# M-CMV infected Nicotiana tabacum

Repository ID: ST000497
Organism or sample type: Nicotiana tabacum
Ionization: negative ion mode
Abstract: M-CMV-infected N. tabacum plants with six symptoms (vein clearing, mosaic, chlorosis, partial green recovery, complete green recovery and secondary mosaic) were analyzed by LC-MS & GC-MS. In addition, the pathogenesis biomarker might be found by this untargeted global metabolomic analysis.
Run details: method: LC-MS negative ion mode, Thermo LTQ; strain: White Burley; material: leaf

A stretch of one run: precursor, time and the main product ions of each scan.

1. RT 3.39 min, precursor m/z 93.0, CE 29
ProductMz | 91.9 | 92.9
Intensity | 6 | 100

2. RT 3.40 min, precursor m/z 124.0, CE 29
ProductMz | 59.9 | 61.8 | 79.5 | 91.8 | 92.8 | 103.8 | 104.8 | 105.8 | 123.9
Intensity | 3 | 100 | 84 | 3 | 3 | 7 | 28 | 5 | 51

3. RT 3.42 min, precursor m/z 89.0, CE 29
ProductMz | 74.9 | 75.9 | 88.7
Intensity | 1 | 1 | 100

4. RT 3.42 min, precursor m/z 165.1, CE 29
ProductMz | 73.7 | 74.9 | 92.8 | 120.8 | 133.0 | 136.0 | 136.9 | 146.9 | 148.9 | 165.1
Intensity | 30 | 32 | 32 | 50 | 35 | 39 | 81 | 96 | 100 | 58

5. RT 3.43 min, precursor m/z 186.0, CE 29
ProductMz | 90.9 | 123.0 | 124.0 | 125.0 | 141.1 | 146.9 | 147.9 | 165.9 | 166.9 | 168.0
Intensity | 26 | 23 | 38 | 38 | 28 | 40 | 24 | 49 | 100 | 49

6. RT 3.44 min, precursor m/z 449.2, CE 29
ProductMz | 210.9 | 238.8 | 240.3 | 241.0 | 242.0 | 256.9 | 258.0 | 259.1 | 275.0
Intensity | 3 | 18 | 4 | 100 | 6 | 63 | 5 | 5 | 2

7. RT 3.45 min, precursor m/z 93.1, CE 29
ProductMz | 59.9 | 92.7
Intensity | 1 | 100

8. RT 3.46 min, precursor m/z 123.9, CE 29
ProductMz | 59.8 | 61.7 | 78.9 | 79.8 | 91.9 | 92.9 | 103.7 | 104.8 | 105.9 | 123.8
Intensity | 5 | 100 | 7 | 68 | 5 | 4 | 9 | 23 | 3 | 55

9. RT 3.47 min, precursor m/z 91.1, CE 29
ProductMz | 58.9 | 72.1 | 75.9 | 90.7
Intensity | 1 | 1 | 1 | 100

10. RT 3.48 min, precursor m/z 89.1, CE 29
ProductMz | 57.9 | 58.9 | 88.7
Intensity | 1 | 1 | 100

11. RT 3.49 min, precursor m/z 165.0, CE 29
ProductMz | 73.7 | 74.9 | 101.9 | 121.0 | 132.7 | 135.8 | 137.0 | 146.8 | 148.8 | 165.0
Intensity | 28 | 31 | 22 | 41 | 61 | 35 | 100 | 84 | 79 | 40

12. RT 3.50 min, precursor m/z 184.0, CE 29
ProductMz | 88.8 | 90.6 | 120.9 | 139.0 | 141.0 | 145.9 | 146.9 | 155.1 | 164.9 | 165.9
Intensity | 50 | 15 | 20 | 39 | 25 | 17 | 24 | 16 | 64 | 100

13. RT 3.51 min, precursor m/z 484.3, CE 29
ProductMz | 306.1 | 364.0 | 366.1 | 367.2 | 376.0 | 394.0 | 395.1 | 406.1 | 466.1 | 467.1
Intensity | 3 | 5 | 100 | 19 | 5 | 28 | 5 | 5 | 99 | 17

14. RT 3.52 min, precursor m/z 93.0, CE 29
ProductMz | 72.0 | 92.7
Intensity | 1 | 100

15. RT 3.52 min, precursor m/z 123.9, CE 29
ProductMz | 59.8 | 61.7 | 79.1 | 79.8 | 90.6 | 91.9 | 92.7 | 103.7 | 104.9 | 123.8
Intensity | 9 | 100 | 16 | 53 | 10 | 12 | 9 | 8 | 29 | 70

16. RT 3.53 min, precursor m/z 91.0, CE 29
ProductMz | 72.9 | 76.9 | 89.0 | 90.7
Intensity | 1 | 1 | 2 | 100

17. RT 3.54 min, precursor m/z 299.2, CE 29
ProductMz | 143.0 | 149.0 | 154.9 | 181.0 | 183.1 | 201.1 | 211.1 | 219.1 | 263.2 | 281.2
Intensity | 39 | 22 | 16 | 39 | 81 | 100 | 23 | 36 | 69 | 43

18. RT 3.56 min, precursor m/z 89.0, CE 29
ProductMz | 57.9 | 88.7
Intensity | 1 | 100

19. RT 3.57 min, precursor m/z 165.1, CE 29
ProductMz | 73.8 | 92.8 | 101.0 | 120.9 | 132.9 | 136.0 | 136.9 | 146.9 | 149.0 | 165.0
Intensity | 39 | 24 | 28 | 48 | 35 | 31 | 100 | 79 | 72 | 26

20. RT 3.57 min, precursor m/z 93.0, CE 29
ProductMz | 91.8 | 92.8
Intensity | 5 | 100

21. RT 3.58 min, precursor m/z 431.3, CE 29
ProductMz | 125.0 | 186.9 | 188.0 | 261.1 | 262.2
Intensity | 4 | 79 | 8 | 100 | 12

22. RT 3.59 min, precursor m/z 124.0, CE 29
ProductMz | 59.8 | 61.7 | 79.0 | 79.7 | 91.8 | 92.9 | 103.7 | 104.8 | 105.8 | 123.9
Intensity | 6 | 100 | 7 | 90 | 7 | 8 | 15 | 40 | 6 | 88

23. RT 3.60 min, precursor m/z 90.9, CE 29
ProductMz | 90.1 | 90.7
Intensity | 23 | 100

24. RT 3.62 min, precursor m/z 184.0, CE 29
ProductMz | 88.8 | 120.0 | 123.9 | 132.5 | 138.9 | 139.9 | 145.9 | 146.9 | 164.9 | 165.9
Intensity | 61 | 26 | 20 | 39 | 49 | 33 | 41 | 35 | 99 | 100

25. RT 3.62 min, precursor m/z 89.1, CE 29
ProductMz | 74.9 | 88.8
Intensity | 1 | 100

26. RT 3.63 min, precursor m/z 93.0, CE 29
ProductMz | 72.9 | 73.9 | 92.7
Intensity | 1 | 1 | 100

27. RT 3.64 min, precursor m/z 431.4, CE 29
ProductMz | 124.9 | 187.0 | 188.2 | 261.1 | 262.0
Intensity | 5 | 88 | 7 | 100 | 11

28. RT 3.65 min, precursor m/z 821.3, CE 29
ProductMz | 666.4 | 698.3 | 789.4 | 803.4
Intensity | 4 | 100 | 8 | 7

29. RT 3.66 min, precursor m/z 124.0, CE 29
ProductMz | 59.7 | 61.7 | 79.2 | 79.8 | 90.9 | 91.9 | 92.9 | 103.9 | 104.8 | 123.9
Intensity | 9 | 100 | 13 | 76 | 12 | 9 | 6 | 15 | 30 | 85

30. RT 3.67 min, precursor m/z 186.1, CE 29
ProductMz | 90.8 | 91.9 | 115.8 | 123.9 | 125.0 | 147.0 | 147.9 | 166.2 | 166.8 | 167.9
Intensity | 21 | 20 | 21 | 48 | 34 | 39 | 32 | 47 | 100 | 56

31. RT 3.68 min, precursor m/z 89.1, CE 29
ProductMz | 87.9 | 88.8
Intensity | 10 | 100

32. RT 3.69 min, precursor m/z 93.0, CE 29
ProductMz | 73.9 | 92.8
Intensity | 1 | 100

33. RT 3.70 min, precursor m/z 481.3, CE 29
ProductMz | 172.9 | 307.2 | 449.1 | 450.2
Intensity | 9 | 6 | 100 | 23

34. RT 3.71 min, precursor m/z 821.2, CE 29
ProductMz | 624.3 | 656.2 | 657.3 | 666.4 | 698.4 | 699.4 | 771.6 | 789.4 | 803.4 | 804.4
Intensity | 3 | 10 | 4 | 6 | 100 | 15 | 3 | 6 | 31 | 10

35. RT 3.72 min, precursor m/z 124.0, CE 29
ProductMz | 61.6 | 79.2 | 79.8 | 90.7 | 91.8 | 92.8 | 103.7 | 104.8 | 105.9 | 123.7
Intensity | 100 | 9 | 43 | 12 | 7 | 4 | 6 | 35 | 4 | 60

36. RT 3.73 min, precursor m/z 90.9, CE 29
ProductMz | 72.0 | 77.0 | 89.3 | 90.9
Intensity | 1 | 1 | 3 | 100

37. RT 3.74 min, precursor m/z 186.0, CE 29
ProductMz | 91.9 | 92.9 | 123.9 | 125.0 | 141.0 | 147.0 | 148.0 | 165.8 | 166.8 | 167.9
Intensity | 19 | 25 | 40 | 31 | 25 | 38 | 36 | 44 | 100 | 60

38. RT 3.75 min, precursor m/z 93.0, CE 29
ProductMz | 61.9 | 73.9 | 92.8
Intensity | 1 | 1 | 100

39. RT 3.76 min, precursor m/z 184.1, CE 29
ProductMz | 88.7 | 120.9 | 139.0 | 139.9 | 140.9 | 144.9 | 145.8 | 164.9 | 165.9 | 167.1
Intensity | 31 | 23 | 35 | 65 | 43 | 19 | 24 | 72 | 100 | 18

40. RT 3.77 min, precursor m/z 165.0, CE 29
ProductMz | 73.7 | 74.8 | 92.9 | 100.9 | 120.9 | 132.8 | 136.9 | 146.8 | 148.9 | 164.9
Intensity | 27 | 23 | 23 | 26 | 36 | 41 | 100 | 65 | 67 | 41

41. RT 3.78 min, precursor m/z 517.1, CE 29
ProductMz | 173.0 | 191.0 | 214.9 | 337.1 | 351.0 | 352.1 | 353.1
Intensity | 2 | 3 | 8 | 28 | 100 | 13 | 2

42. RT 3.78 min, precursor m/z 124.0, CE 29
ProductMz | 59.8 | 61.6 | 68.9 | 79.6 | 91.9 | 92.8 | 103.8 | 104.8 | 106.0 | 123.8
Intensity | 5 | 100 | 5 | 77 | 4 | 10 | 11 | 33 | 4 | 56

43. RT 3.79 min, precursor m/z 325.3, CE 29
ProductMz | 124.9 | 263.2 | 264.3 | 279.2 | 280.3 | 281.3 | 289.2 | 307.1 | 308.3
Intensity | 2 | 54 | 10 | 26 | 5 | 2 | 8 | 100 | 19

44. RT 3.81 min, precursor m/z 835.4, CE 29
ProductMz | 712.4 | 771.5 | 772.5 | 803.4 | 804.4
Intensity | 2 | 19 | 5 | 100 | 21

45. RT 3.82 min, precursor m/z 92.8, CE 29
ProductMz | 91.7 | 92.8
Intensity | 6 | 100

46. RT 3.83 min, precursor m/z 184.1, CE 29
ProductMz | 88.8 | 90.8 | 121.0 | 139.0 | 139.9 | 141.0 | 145.9 | 146.9 | 164.8 | 165.9
Intensity | 56 | 21 | 28 | 40 | 18 | 30 | 40 | 30 | 75 | 100

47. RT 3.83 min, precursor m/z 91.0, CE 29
ProductMz | 59.9 | 77.0 | 89.0 | 90.7
Intensity | 1 | 1 | 1 | 100

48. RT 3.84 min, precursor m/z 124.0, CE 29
ProductMz | 60.8 | 61.8 | 79.1 | 79.7 | 90.8 | 92.0 | 92.9 | 103.6 | 104.8 | 123.9
Intensity | 7 | 100 | 14 | 69 | 6 | 8 | 11 | 13 | 27 | 67

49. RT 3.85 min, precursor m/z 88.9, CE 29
ProductMz | 86.9 | 88.7
Intensity | 1 | 100

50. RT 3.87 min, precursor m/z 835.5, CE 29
ProductMz | 712.4 | 727.4 | 728.5 | 771.4 | 772.3 | 803.4 | 804.4
Intensity | 5 | 4 | 2 | 31 | 15 | 100 | 41

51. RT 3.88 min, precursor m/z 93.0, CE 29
ProductMz | 61.9 | 72.9 | 92.8
Intensity | 1 | 1 | 100

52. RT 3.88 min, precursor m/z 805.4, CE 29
ProductMz | 606.4 | 650.4 | 651.4 | 682.3 | 683.3 | 687.3 | 729.4 | 730.4 | 773.4 | 774.5
Intensity | 2 | 5 | 2 | 7 | 3 | 3 | 13 | 5 | 100 | 42

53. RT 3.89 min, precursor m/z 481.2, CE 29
ProductMz | 172.8 | 173.9 | 176.8 | 178.0 | 231.0 | 274.9 | 307.1 | 308.1 | 449.1 | 450.2
Intensity | 100 | 3 | 3 | 5 | 3 | 7 | 35 | 3 | 90 | 13

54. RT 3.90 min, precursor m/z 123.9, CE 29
ProductMz | 59.9 | 61.7 | 79.7 | 90.8 | 91.8 | 103.8 | 104.8 | 105.9 | 123.8
Intensity | 5 | 100 | 78 | 7 | 6 | 8 | 18 | 4 | 54

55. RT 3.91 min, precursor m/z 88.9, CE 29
ProductMz | 87.9 | 88.8
Intensity | 17 | 100

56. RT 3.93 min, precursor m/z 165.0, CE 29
ProductMz | 73.8 | 74.8 | 92.9 | 101.8 | 120.8 | 132.9 | 136.9 | 147.0 | 148.8 | 164.9
Intensity | 20 | 21 | 23 | 26 | 36 | 41 | 100 | 46 | 73 | 30

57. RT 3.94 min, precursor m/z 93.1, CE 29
ProductMz | 73.1 | 73.9 | 92.8
Intensity | 1 | 1 | 100

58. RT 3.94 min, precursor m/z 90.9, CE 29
ProductMz | 58.9 | 60.9 | 72.9 | 88.7 | 90.7
Intensity | 1 | 1 | 1 | 1 | 100

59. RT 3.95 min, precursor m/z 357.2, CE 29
ProductMz | 215.1 | 240.9 | 241.9 | 312.7 | 339.1 | 357.2
Intensity | 3 | 100 | 6 | 3 | 2 | 3

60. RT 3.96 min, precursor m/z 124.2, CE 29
ProductMz | 59.7 | 61.6 | 79.1 | 79.7 | 90.7 | 91.8 | 96.7 | 103.8 | 104.8 | 105.8
Intensity | 9 | 100 | 16 | 65 | 6 | 5 | 6 | 10 | 35 | 7

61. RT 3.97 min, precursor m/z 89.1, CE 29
ProductMz | 70.9 | 88.8
Intensity | 1 | 100

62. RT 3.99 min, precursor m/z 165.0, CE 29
ProductMz | 73.8 | 92.8 | 100.8 | 120.9 | 132.8 | 135.9 | 136.9 | 146.8 | 148.8 | 165.1
Intensity | 23 | 27 | 24 | 40 | 27 | 23 | 85 | 40 | 100 | 37

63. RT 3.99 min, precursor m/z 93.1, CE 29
ProductMz | 90.0 | 92.8
Intensity | 1 | 100

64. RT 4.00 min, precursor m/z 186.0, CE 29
ProductMz | 91.9 | 122.7 | 123.8 | 124.9 | 140.9 | 147.0 | 148.0 | 165.9 | 166.9 | 168.0
Intensity | 30 | 23 | 35 | 26 | 27 | 35 | 31 | 36 | 100 | 32

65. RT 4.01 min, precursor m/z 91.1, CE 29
ProductMz | 71.9 | 73.0 | 90.7
Intensity | 1 | 1 | 100

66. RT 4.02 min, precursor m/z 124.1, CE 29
ProductMz | 59.7 | 61.8 | 79.5 | 90.7 | 92.7 | 96.7 | 104.0 | 104.9 | 107.7 | 124.0
Intensity | 4 | 100 | 76 | 8 | 4 | 6 | 9 | 29 | 4 | 95

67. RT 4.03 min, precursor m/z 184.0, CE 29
ProductMz | 88.8 | 90.9 | 120.9 | 123.9 | 139.0 | 140.9 | 145.9 | 147.0 | 165.0 | 166.0
Intensity | 51 | 22 | 27 | 22 | 38 | 32 | 31 | 27 | 100 | 88

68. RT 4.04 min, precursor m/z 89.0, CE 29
ProductMz | 87.7 | 88.8
Intensity | 11 | 100

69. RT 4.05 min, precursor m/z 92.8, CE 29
ProductMz | 72.9 | 92.8
Intensity | 1 | 100

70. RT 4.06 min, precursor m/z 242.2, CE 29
ProductMz | 181.0 | 182.2 | 224.4 | 225.1 | 226.1
Intensity | 72 | 9 | 12 | 100 | 17

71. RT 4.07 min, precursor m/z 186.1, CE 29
ProductMz | 116.0 | 122.9 | 123.9 | 124.8 | 140.8 | 146.8 | 147.9 | 165.8 | 167.0 | 167.9
Intensity | 24 | 22 | 45 | 25 | 20 | 55 | 39 | 29 | 100 | 59

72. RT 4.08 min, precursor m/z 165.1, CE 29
ProductMz | 73.8 | 92.7 | 100.9 | 121.0 | 132.9 | 135.9 | 137.0 | 146.8 | 148.8 | 164.8
Intensity | 22 | 30 | 24 | 42 | 38 | 26 | 100 | 59 | 71 | 39

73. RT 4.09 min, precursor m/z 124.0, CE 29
ProductMz | 59.7 | 61.8 | 79.7 | 90.9 | 91.7 | 92.9 | 103.9 | 104.9 | 105.8 | 123.8
Intensity | 8 | 100 | 91 | 14 | 6 | 3 | 14 | 33 | 4 | 77

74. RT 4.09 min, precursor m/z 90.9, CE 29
ProductMz | 90.1 | 90.8
Intensity | 25 | 100

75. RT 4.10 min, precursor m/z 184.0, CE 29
ProductMz | 88.8 | 120.9 | 139.0 | 139.9 | 141.0 | 145.0 | 145.9 | 147.0 | 164.9 | 165.9
Intensity | 41 | 26 | 44 | 28 | 21 | 21 | 48 | 33 | 60 | 100

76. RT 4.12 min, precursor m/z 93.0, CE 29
ProductMz | 60.0 | 61.0 | 61.9 | 71.9 | 73.9 | 74.9 | 92.7
Intensity | 1 | 1 | 1 | 1 | 1 | 1 | 100

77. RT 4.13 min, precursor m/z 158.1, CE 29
ProductMz | 157.0 | 158.0
Intensity | 5 | 100

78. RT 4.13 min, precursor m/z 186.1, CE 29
ProductMz | 90.8 | 91.8 | 123.8 | 125.0 | 140.9 | 147.0 | 148.0 | 165.9 | 167.0 | 167.9
Intensity | 23 | 26 | 42 | 33 | 22 | 41 | 38 | 40 | 100 | 39

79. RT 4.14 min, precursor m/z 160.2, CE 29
ProductMz | 159.1 | 160.1
Intensity | 100 | 13

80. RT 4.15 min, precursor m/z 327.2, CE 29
ProductMz | 171.1 | 209.2 | 211.0 | 221.1 | 229.2 | 230.2 | 239.0 | 291.2 | 292.3 | 309.2
Intensity | 23 | 17 | 52 | 16 | 100 | 10 | 15 | 54 | 8 | 22

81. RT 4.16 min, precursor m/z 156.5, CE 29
ProductMz | 155.2 | 156.1
Intensity | 15 | 100

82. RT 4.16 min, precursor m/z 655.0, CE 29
ProductMz | 327.2
Intensity | 100

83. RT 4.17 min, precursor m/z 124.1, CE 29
ProductMz | 59.8 | 61.8 | 79.7 | 90.9 | 91.9 | 96.9 | 103.7 | 104.8 | 105.8 | 124.0
Intensity | 13 | 93 | 63 | 8 | 10 | 6 | 8 | 34 | 8 | 100

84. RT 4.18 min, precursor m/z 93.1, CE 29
ProductMz | 73.9 | 76.9 | 92.8
Intensity | 1 | 1 | 100

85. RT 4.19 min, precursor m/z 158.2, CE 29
ProductMz | 157.1 | 158.1
Intensity | 14 | 100

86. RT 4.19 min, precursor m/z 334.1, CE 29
ProductMz | 274.1 | 275.0
Intensity | 100 | 16

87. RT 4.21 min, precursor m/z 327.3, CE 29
ProductMz | 171.0 | 172.1 | 201.0 | 211.2 | 221.0 | 229.1 | 239.0 | 291.2 | 309.2 | 310.3
Intensity | 100 | 9 | 14 | 17 | 8 | 34 | 10 | 40 | 34 | 8

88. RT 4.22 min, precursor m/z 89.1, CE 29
ProductMz | 58.9 | 70.9 | 88.7
Intensity | 1 | 1 | 100

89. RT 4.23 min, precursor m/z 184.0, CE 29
ProductMz | 88.9 | 91.9 | 120.7 | 138.8 | 139.9 | 146.0 | 146.9 | 163.9 | 165.0 | 166.0
Intensity | 52 | 24 | 17 | 34 | 25 | 28 | 26 | 19 | 56 | 100

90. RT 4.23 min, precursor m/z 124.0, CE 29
ProductMz | 59.1 | 61.7 | 78.8 | 79.8 | 90.8 | 91.6 | 92.9 | 103.9 | 104.8 | 123.9
Intensity | 3 | 100 | 15 | 64 | 11 | 6 | 6 | 7 | 32 | 67

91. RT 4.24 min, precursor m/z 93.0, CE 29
ProductMz | 60.0 | 61.9 | 77.0 | 92.7
Intensity | 1 | 1 | 1 | 100

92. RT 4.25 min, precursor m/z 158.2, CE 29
ProductMz | 157.4 | 158.1
Intensity | 34 | 100

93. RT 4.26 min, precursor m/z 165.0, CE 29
ProductMz | 74.7 | 92.8 | 100.9 | 120.8 | 132.9 | 136.0 | 136.9 | 146.9 | 148.8 | 165.0
Intensity | 22 | 38 | 22 | 37 | 40 | 41 | 100 | 66 | 85 | 41

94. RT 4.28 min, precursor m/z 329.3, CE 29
ProductMz | 145.1 | 183.0 | 184.0 | 195.0 | 213.3 | 293.2 | 294.2 | 309.2 | 311.1 | 312.2
Intensity | 4 | 42 | 4 | 8 | 4 | 12 | 2 | 3 | 100 | 20

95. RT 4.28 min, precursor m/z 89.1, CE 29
ProductMz | 87.7 | 88.7
Intensity | 9 | 100

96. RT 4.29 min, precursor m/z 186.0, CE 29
ProductMz | 91.9 | 93.0 | 123.9 | 124.9 | 141.0 | 147.0 | 147.9 | 165.8 | 166.9 | 168.0
Intensity | 17 | 25 | 36 | 32 | 40 | 46 | 33 | 43 | 100 | 42

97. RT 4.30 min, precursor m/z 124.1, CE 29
ProductMz | 59.7 | 61.8 | 79.1 | 79.8 | 90.7 | 91.7 | 103.6 | 105.0 | 106.0 | 123.9
Intensity | 9 | 100 | 12 | 58 | 11 | 13 | 16 | 28 | 6 | 54

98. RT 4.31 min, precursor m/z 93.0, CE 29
ProductMz | 59.9 | 72.9 | 92.8
Intensity | 1 | 1 | 100

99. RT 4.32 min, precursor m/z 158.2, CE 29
ProductMz | 157.1 | 158.0
Intensity | 22 | 100

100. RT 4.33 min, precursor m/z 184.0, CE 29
ProductMz | 88.9 | 120.9 | 138.9 | 139.9 | 141.0 | 146.0 | 146.9 | 154.1 | 164.9 | 165.9
Intensity | 47 | 64 | 39 | 42 | 71 | 40 | 62 | 46 | 79 | 100

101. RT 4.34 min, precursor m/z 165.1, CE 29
ProductMz | 73.7 | 74.9 | 92.8 | 120.8 | 132.9 | 136.0 | 136.8 | 147.0 | 148.8 | 165.0
Intensity | 35 | 24 | 24 | 53 | 27 | 35 | 100 | 39 | 92 | 37

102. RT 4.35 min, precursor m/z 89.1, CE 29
ProductMz | 75.9 | 88.8
Intensity | 1 | 100

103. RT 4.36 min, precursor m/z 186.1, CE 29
ProductMz | 91.9 | 123.8 | 124.9 | 139.9 | 140.9 | 147.0 | 148.0 | 166.1 | 166.9 | 168.0
Intensity | 30 | 50 | 46 | 30 | 40 | 51 | 53 | 47 | 100 | 65

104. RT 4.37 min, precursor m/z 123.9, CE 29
ProductMz | 59.8 | 61.8 | 79.7 | 90.7 | 91.8 | 92.7 | 104.1 | 104.9 | 105.8 | 123.8
Intensity | 17 | 95 | 100 | 16 | 6 | 3 | 9 | 33 | 7 | 98

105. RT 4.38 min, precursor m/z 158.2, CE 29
ProductMz | 157.0 | 158.0
Intensity | 23 | 100

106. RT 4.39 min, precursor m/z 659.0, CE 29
ProductMz | 329.2
Intensity | 100

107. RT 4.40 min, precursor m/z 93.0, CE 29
ProductMz | 58.9 | 92.7
Intensity | 1 | 100

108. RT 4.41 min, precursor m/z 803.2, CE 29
ProductMz | 727.4 | 771.3 | 772.3
Intensity | 2 | 100 | 11

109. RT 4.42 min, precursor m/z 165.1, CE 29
ProductMz | 74.8 | 92.9 | 100.8 | 120.8 | 132.9 | 135.9 | 136.9 | 146.9 | 149.0 | 165.0
Intensity | 23 | 34 | 29 | 37 | 44 | 25 | 100 | 38 | 77 | 42

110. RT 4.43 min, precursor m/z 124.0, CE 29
ProductMz | 59.7 | 61.7 | 78.9 | 79.8 | 90.8 | 91.7 | 103.9 | 104.9 | 106.1 | 123.9
Intensity | 6 | 88 | 18 | 61 | 5 | 12 | 15 | 32 | 2 | 100

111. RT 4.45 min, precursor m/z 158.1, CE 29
ProductMz | 112.8 | 129.0 | 158.1
Intensity | 1 | 1 | 100

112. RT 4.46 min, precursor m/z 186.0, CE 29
ProductMz | 91.8 | 92.9 | 123.9 | 124.9 | 140.9 | 146.9 | 148.0 | 166.0 | 166.9 | 167.9
Intensity | 33 | 35 | 51 | 43 | 32 | 54 | 42 | 56 | 100 | 35

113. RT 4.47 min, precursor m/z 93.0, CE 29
ProductMz | 60.9 | 71.9 | 92.7
Intensity | 1 | 1 | 100

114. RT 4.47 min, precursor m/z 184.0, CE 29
ProductMz | 88.8 | 120.8 | 131.9 | 138.8 | 139.9 | 146.0 | 147.0 | 155.0 | 165.0 | 166.0
Intensity | 42 | 21 | 18 | 41 | 20 | 25 | 24 | 23 | 41 | 100

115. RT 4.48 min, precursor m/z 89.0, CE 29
ProductMz | 75.1 | 88.7
Intensity | 1 | 100

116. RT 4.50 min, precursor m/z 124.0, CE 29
ProductMz | 59.8 | 61.7 | 79.6 | 90.8 | 91.9 | 92.9 | 103.8 | 104.8 | 123.9
Intensity | 7 | 100 | 96 | 13 | 9 | 3 | 12 | 35 | 61

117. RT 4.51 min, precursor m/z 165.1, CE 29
ProductMz | 73.8 | 74.7 | 92.9 | 100.9 | 120.8 | 132.8 | 136.9 | 146.8 | 148.8 | 164.9
Intensity | 29 | 27 | 19 | 22 | 26 | 35 | 100 | 44 | 50 | 40

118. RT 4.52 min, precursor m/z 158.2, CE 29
ProductMz | 113.0 | 114.7 | 158.1
Intensity | 1 | 1 | 100
